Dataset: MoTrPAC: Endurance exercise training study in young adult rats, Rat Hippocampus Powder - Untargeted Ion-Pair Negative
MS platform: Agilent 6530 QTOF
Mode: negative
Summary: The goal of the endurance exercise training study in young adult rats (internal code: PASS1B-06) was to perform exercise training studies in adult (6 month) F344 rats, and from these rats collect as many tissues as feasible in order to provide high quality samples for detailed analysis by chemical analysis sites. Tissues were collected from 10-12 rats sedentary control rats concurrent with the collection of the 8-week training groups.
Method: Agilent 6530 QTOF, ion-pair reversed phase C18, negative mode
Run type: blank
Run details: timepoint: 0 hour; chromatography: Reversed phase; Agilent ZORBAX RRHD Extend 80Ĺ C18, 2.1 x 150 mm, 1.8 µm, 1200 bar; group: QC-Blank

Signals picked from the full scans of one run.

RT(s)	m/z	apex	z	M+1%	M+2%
64	1066.956	2.3e3	-	-	-
64	766.962	2.3e3	-	-	-
64	1108.940	2.3e3	-	-	-
64	1144.950	2.3e3	-	-	-
64	1000.964	2.3e3	-	-	-
64	986.949	2.1e3	-	-	-
64	1190.942	2.0e3	-	-	-
64	984.971	2.0e3	-	-	-
64	884.964	1.9e3	-	-	-
64	738.978	1.9e3	-	-	-
65	833.005	1.1e4	-	-	-
65	841.003	7.3e3	-	-	-
65	810.977	6.4e3	-	-	-
65	728.979	5.5e3	1	40	-
65	1056.975	5.0e3	-	-	-
65	646.980	4.8e3	-	-	-
65	866.998	4.3e3	-	-	-
65	852.970	3.9e3	-	-	-
65	908.991	3.2e3	-	-	-
65	802.966	3.0e3	-	-	-
65	826.994	2.8e3	-	-	-
65	1068.949	2.5e3	-	-	-
65	684.968	2.4e3	-	-	-
65	670.004	2.4e3	-	-	-
65	894.972	2.4e3	-	-	-
65	724.985	2.3e3	-	-	-
65	1074.955	2.3e3	-	-	-
65	1010.957	2.1e3	-	-	-
65	875.997	2.1e3	-	-	-
65	1092.948	1.9e3	-	-	-
65	1116.958	1.8e3	-	-	-
65	918.979	1.8e3	-	-	-
65	836.975	1.8e3	-	-	-
66	604.975	5.6e3	-	-	-
66	834.986	4.7e3	-	-	-
66	752.987	3.7e3	-	-	-
66	786.966	2.8e3	-	-	-
66	950.970	2.8e3	-	-	-
66	868.974	2.6e3	-	-	-
66	926.964	2.6e3	-	-	-
66	1037.930	2.5e3	-	-	-
66	968.963	2.4e3	-	-	-
66	217.003	2.3e3	-	-	-
66	744.989	2.2e3	-	-	-
66	886.955	2.2e3	-	-	-
66	620.995	1.9e3	-	-	-
66	822.939	1.8e3	-	-	-
66	928.953	1.8e3	-	-	-
67	628.993	6.4e3	-	-	-
67	422.998	4.3e3	-	-	-
67	522.974	3.5e3	-	-	-
67	546.990	2.9e3	-	-	-
67	762.965	2.9e3	-	-	-
67	804.962	2.7e3	-	-	-
67	340.996	2.2e3	-	-	-
67	670.985	2.0e3	-	-	-
67	638.974	1.9e3	-	-	-
67	622.933	1.9e3	-	-	-
68	680.962	2.7e3	-	-	-
68	580.986	2.4e3	-	-	-
68	662.986	2.0e3	-	-	-
68	722.953	1.8e3	-	-	-
69	598.958	2.2e3	-	-	-
69	622.972	2.1e3	-	-	-
70	498.983	2.4e3	-	-	-
70	556.972	1.9e3	-	-	-
81	160.935	4.0e3	1	20	-
85	130.945	2.5e3	-	-	-
98	516.954	3.1e3	-	-	-
100	534.921	1.8e3	-	-	-
102	534.917	2.0e3	-	-	-
104	482.984	2.3e3	-	-	-
105	498.983	3.2e3	-	-	-
107	510.935	1.9e3	1	29	-
108	505.000	2.6e3	1	30	-
110	234.976	1.8e3	-	-	-
111	422.998	2.6e3	-	-	-
111	616.921	2.1e3	-	-	-
111	416.979	2.0e3	-	-	-
111	656.963	1.9e3	-	-	-
116	674.942	2.0e3	-	-	-
116	680.960	2.0e3	-	-	-
117	662.988	2.4e3	-	-	-
119	580.985	3.7e3	-	-	-
120	610.904	1.8e3	-	-	-
121	980.016	9.3e4	1	24	5
121	1037.931	2.5e4	1	35	10
121	982.992	6.4e3	-	-	-
121	955.972	5.6e3	-	-	-
121	598.957	2.8e3	-	-	-
121	1062.018	2.3e3	-	-	-
121	1155.975	1.8e3	-	-	-
122	116.929	6.6e3	-	-	-
122	1051.947	3.6e3	1	33	-
122	616.924	2.4e3	-	-	-
122	587.003	1.9e3	-	-	-
124	532.920	2.0e3	-	-	-
127	636.878	1.8e3	-	-	-
128	574.956	3.0e3	-	-	-
130	614.921	2.7e3	-	-	-
130	592.936	2.2e3	-	-	-
131	616.922	2.7e3	-	-	-
132	299.007	2.4e3	-	-	-
132	644.988	2.4e3	-	-	-
132	592.939	2.3e3	-	-	-
132	696.922	2.0e3	-	-	-
132	785.006	2.0e3	-	-	-
132	141.017	1.9e3	-	-	-
133	474.968	3.7e3	-	-	-
133	692.909	1.8e3	-	-	-
134	556.971	5.8e3	1	25	57
134	638.974	5.6e3	-	-	-
134	463.012	5.5e3	-	-	-
134	621.001	5.1e3	-	-	-
134	720.975	4.1e3	-	-	-
134	480.985	3.8e3	-	-	-
134	216.854	3.8e3	-	-	-
134	656.954	2.7e3	-	-	-
134	703.003	2.6e3	-	-	-
135	538.998	5.7e3	1	20	-
135	374.992	3.1e3	-	-	-
135	716.952	2.1e3	-	-	-
135	814.935	1.8e3	-	-	-
136	714.959	3.2e3	-	-	-
136	627.018	2.6e3	-	-	-
136	778.988	2.3e3	-	-	-
136	878.964	1.9e3	-	-	-
137	545.016	4.2e3	1	20	-
137	381.009	3.8e3	-	-	-
137	562.987	3.1e3	-	-	-
137	734.926	2.2e3	-	-	-
137	732.932	2.1e3	-	-	-
137	802.976	1.9e3	1	46	-
138	632.956	2.5e3	-	-	-
138	696.985	2.2e3	-	-	-
144	456.995	3.3e3	-	-	-
144	640.969	2.3e3	-	-	-
147	796.962	2.4e3	-	-	-
148	217.003	4.4e3	-	-	-
149	576.940	2.1e3	-	-	-
150	614.982	2.0e3	-	-	-
150	511.950	1.8e3	-	-	-
151	392.965	1.9e3	-	-	-
151	692.911	1.9e3	1	60	-
152	650.932	1.9e3	-	-	-
157	658.942	2.2e3	-	-	-
158	574.952	2.6e3	-	-	-
173	656.959	1.8e3	-	-	-
191	616.922	2.0e3	-	-	-
196	529.927	2.0e3	-	-	-
269	511.952	1.8e3	-	-	-
275	638.972	1.8e3	-	-	-
330	529.924	2.2e3	-	-	-
353	158.939	9.2e3	-	-	-
353	310.202	3.5e3	1	23	-
354	130.945	7.6e3	-	-	-
354	955.971	7.1e3	1	27	32
354	132.924	2.9e3	-	-	-
354	99.926	2.1e3	-	-	-
355	980.017	8.2e4	1	23	5
355	102.976	8.7e3	-	-	-
355	1051.946	6.5e3	1	33	-
355	1023.976	4.5e3	1	37	-
355	1037.931	4.3e3	-	-	-
355	1079.941	2.6e3	1	43	-
359	940.001	2.7e3	1	23	-
359	131.928	2.1e3	-	-	-
359	134.895	1.8e3	-	-	-
360	346.297	1.5e4	1	21	-
360	59.015	8.6e3	-	-	-
360	132.924	4.2e3	-	-	-
360	121.928	2.3e3	-	-	-
360	486.089	2.0e3	1	52	-
360	332.281	1.9e3	-	-	-
360	131.945	1.8e3	-	-	-
361	116.929	2.9e4	1	16	9
361	130.945	1.7e4	-	-	-
361	368.154	6.5e3	1	29	-
361	476.141	6.1e3	1	48	-
361	462.126	5.0e3	1	31	-
361	99.926	4.6e3	-	-	-
361	234.976	4.2e3	-	-	-
361	100.934	3.7e3	-	-	-
361	114.934	2.7e3	-	-	-
361	115.921	2.6e3	-	-	-
361	500.105	2.4e3	-	-	-
361	490.158	2.3e3	-	-	-
361	236.972	2.3e3	-	-	-
368	216.854	1.9e3	-	-	-
371	706.950	1.8e3	-	-	-
379	498.984	5.8e3	1	28	-
379	600.953	2.4e3	-	-	-
379	722.949	1.9e3	-	-	-
381	580.987	4.8e3	-	-	-
381	416.980	2.2e3	-	-	-
382	682.949	2.0e3	-	-	-
382	506.004	1.9e3	-	-	-
383	217.003	3.3e3	-	-	-
383	299.007	2.2e3	-	-	-
384	374.992	1.8e3	-	-	-
385	622.974	3.6e3	-	-	-
389	700.928	2.1e3	-	-	-
389	176.988	2.0e3	-	-	-
389	518.951	1.9e3	-	-	-
392	540.971	3.0e3	-	-	-
393	516.955	3.5e3	-	-	-
394	456.995	1.8e3	-	-	-
395	624.946	1.9e3	-	-	-
396	700.925	2.3e3	-	-	-
396	658.939	1.9e3	-	-	-
397	670.980	1.9e3	-	-	-
397	474.968	1.8e3	-	-	-
399	440.970	2.2e3	-	-	-
400	664.963	2.7e3	-	-	-
400	582.961	2.2e3	-	-	-
400	556.969	2.1e3	-	-	-
400	686.973	2.0e3	-	-	-
401	381.009	3.4e3	-	-	-
401	722.949	2.1e3	-	-	-
402	598.958	3.7e3	-	-	-
402	746.964	1.8e3	-	-	-
404	505.001	1.1e4	-	-	-
404	546.989	3.3e3	-	-	-
405	422.998	1.0e4	-	-	-
405	680.961	2.9e3	-	-	-
405	141.017	2.6e3	-	-	-
405	640.945	2.4e3	-	-	-
406	464.987	1.8e3	-	-	-
407	522.972	3.0e3	-	-	-
409	628.992	4.4e3	-	-	-
413	340.995	2.8e3	-	-	-
430	398.981	2.1e3	-	-	-
435	662.989	2.5e3	1	23	-
436	604.975	3.0e3	-	-	-
438	480.985	4.1e3	-	-	-
438	469.029	3.7e3	1	24	-
438	511.018	3.6e3	-	-	-
439	593.020	2.5e3	-	-	-
441	507.975	2.2e3	-	-	-
442	482.982	2.4e3	-	-	-
444	686.976	1.8e3	-	-	-
445	115.921	2.5e3	-	-	-
445	429.015	1.9e3	-	-	-
446	562.986	2.4e3	-	-	-
449	587.004	7.5e3	-	-	-
451	669.006	3.0e3	-	-	-
451	640.952	1.9e3	-	-	-
452	132.924	3.4e3	-	-	-
453	372.171	2.0e3	-	-	-
454	536.177	2.8e3	-	-	-
454	704.975	2.7e3	-	-	-
455	710.994	2.9e3	-	-	-
456	463.012	5.4e3	1	20	-
457	387.026	3.3e3	-	-	-
458	660.168	1.9e3	-	-	-
458	131.945	1.8e3	-	-	-
459	214.182	3.0e3	-	-	-
460	454.174	2.9e3	-	-	-
461	460.191	2.6e3	-	-	-
461	545.013	2.3e3	-	-	-
461	378.188	2.0e3	-	-	-
461	143.992	2.0e3	-	-	-
462	588.007	2.2e3	-	-	-
462	578.165	1.9e3	-	-	-
462	472.146	1.8e3	1	40	-
464	296.185	2.3e3	-	-	-
466	146.966	1.2e4	-	-	-
467	589.978	2.0e3	-	-	-
515	130.944	2.8e3	-	-	-
518	116.929	2.2e3	-	-	-
586	59.015	2.7e3	-	-	-
586	369.276	2.4e3	1	27	-
588	61.989	6.8e3	-	-	-
589	955.973	3.6e3	-	-	-
589	1033.989	3.0e3	-	-	-
590	982.991	7.2e4	1	19	4
590	980.016	5.8e4	1	23	5
632	1166.697	2.5e3	-	-	-
634	146.966	8.3e3	-	-	-
634	741.808	3.2e3	-	-	-
635	656.832	2.6e3	-	-	-
635	571.855	2.2e3	-	-	-
636	826.788	3.2e3	-	-	-
639	911.764	2.8e3	-	-	-
639	486.877	1.9e3	-	-	-
640	1081.720	2.5e3	-	-	-
641	996.742	2.8e3	-	-	-
672	132.924	3.9e3	-	-	-
672	194.989	3.7e3	-	-	-
672	84.991	2.1e3	-	-	-
673	124.984	1.2e4	-	-	-
673	178.978	3.3e3	-	-	-
673	115.921	2.6e3	-	-	-
673	100.934	2.5e3	-	-	-
673	241.011	1.8e3	-	-	-
673	130.992	1.8e3	-	-	-
674	130.944	9.6e3	1	14	-
674	178.977	2.5e3	-	-	-
675	161.913	2.1e3	-	-	-
676	443.182	2.0e3	1	38	-
677	326.194	1.3e4	1	22	-
681	112.986	2.0e3	-	-	-
682	741.809	3.7e3	-	-	-
682	911.764	3.1e3	-	-	-
683	826.786	3.9e3	-	-	-
683	656.832	3.4e3	-	-	-
683	1166.696	3.3e3	-	-	-
683	571.853	2.8e3	-	-	-
684	996.741	4.1e3	-	-	-
684	1081.718	3.9e3	-	-	-
688	226.995	2.1e3	-	-	-
691	366.265	2.8e3	-	-	-
692	372.214	3.3e3	1	27	-
692	231.944	1.9e3	-	-	-
693	402.298	1.9e3	-	-	-
694	399.323	2.1e3	1	32	-
700	212.979	4.6e3	-	-	-
700	168.990	2.6e3	-	-	-
700	477.185	2.1e3	1	35	-
703	316.921	2.0e3	-	-	-
714	402.298	8.1e3	1	17	-
714	339.302	3.4e3	-	-	-
716	399.323	7.6e3	1	26	-
716	401.899	1.8e3	-	-	-
718	244.985	2.7e3	-	-	-
726	432.272	3.1e3	-	-	-
727	911.765	2.5e3	-	-	-
730	656.832	2.4e3	-	-	-
731	486.877	2.0e3	-	-	-
733	59.015	3.9e3	-	-	-
734	469.030	1.9e3	-	-	-
736	545.015	2.9e3	-	-	-
736	465.987	1.8e3	-	-	-
737	627.019	2.2e3	1	24	-
737	430.329	1.8e3	-	-	-
738	505.002	2.1e3	-	-	-
739	539.000	2.2e3	-	-	-
739	381.009	1.8e3	-	-	-
740	463.012	3.2e3	-	-	-
742	589.978	1.8e3	-	-	-
746	225.927	3.0e3	-	-	-
748	414.261	2.7e3	-	-	-
780	659.032	1.8e3	-	-	-
789	375.179	2.7e3	-	-	-
789	356.172	2.6e3	-	-	-
790	378.154	3.5e3	-	-	-
790	293.176	2.9e3	-	-	-
790	683.041	1.9e3	-	-	-
791	707.046	1.8e3	-	-	-
793	659.032	2.3e3	-	-	-
795	627.028	1.9e3	-	-	-
796	621.039	1.8e3	-	-	-
797	633.037	2.4e3	-	-	-
798	705.034	2.2e3	-	-	-
798	627.038	2.2e3	-	-	-
798	645.030	1.9e3	-	-	-
799	737.040	2.3e3	-	-	-
799	727.035	2.2e3	-	-	-
799	669.032	1.8e3	-	-	-
800	677.042	2.0e3	-	-	-
801	679.044	2.5e3	-	-	-
801	689.041	1.8e3	-	-	-
802	677.035	2.3e3	-	-	-
802	713.035	2.0e3	-	-	-
802	759.036	1.9e3	-	-	-
802	855.047	1.8e3	-	-	-
802	647.034	1.8e3	-	-	-
802	847.049	1.8e3	-	-	-
802	609.033	1.8e3	-	-	-
803	763.034	2.3e3	-	-	-
803	693.037	1.9e3	-	-	-
804	701.044	2.5e3	-	-	-
804	655.030	2.3e3	-	-	-
804	827.051	2.1e3	-	-	-
804	765.044	2.1e3	-	-	-
804	593.027	2.1e3	-	-	-
806	675.033	2.5e3	-	-	-
806	771.044	2.4e3	-	-	-
806	721.037	2.1e3	-	-	-
806	625.035	1.9e3	-	-	-
806	851.054	1.8e3	-	-	-
807	665.036	2.5e3	-	-	-
807	619.029	2.5e3	1	48	-
807	739.039	2.4e3	-	-	-
807	683.034	2.4e3	-	-	-
807	637.024	2.2e3	-	-	-
807	691.038	2.2e3	-	-	-
807	639.035	2.1e3	1	57	-
807	728.032	1.9e3	-	-	-
807	813.048	1.8e3	-	-	-
808	771.052	2.6e3	-	-	-
808	759.042	2.5e3	-	-	-
808	709.040	2.4e3	-	-	-
808	681.034	2.3e3	-	-	-
808	743.042	2.3e3	-	-	-
808	703.039	2.2e3	-	-	-
808	693.045	2.2e3	1	61	-
808	811.040	2.1e3	-	-	-
808	659.030	1.9e3	-	-	-
808	671.036	1.9e3	-	-	-
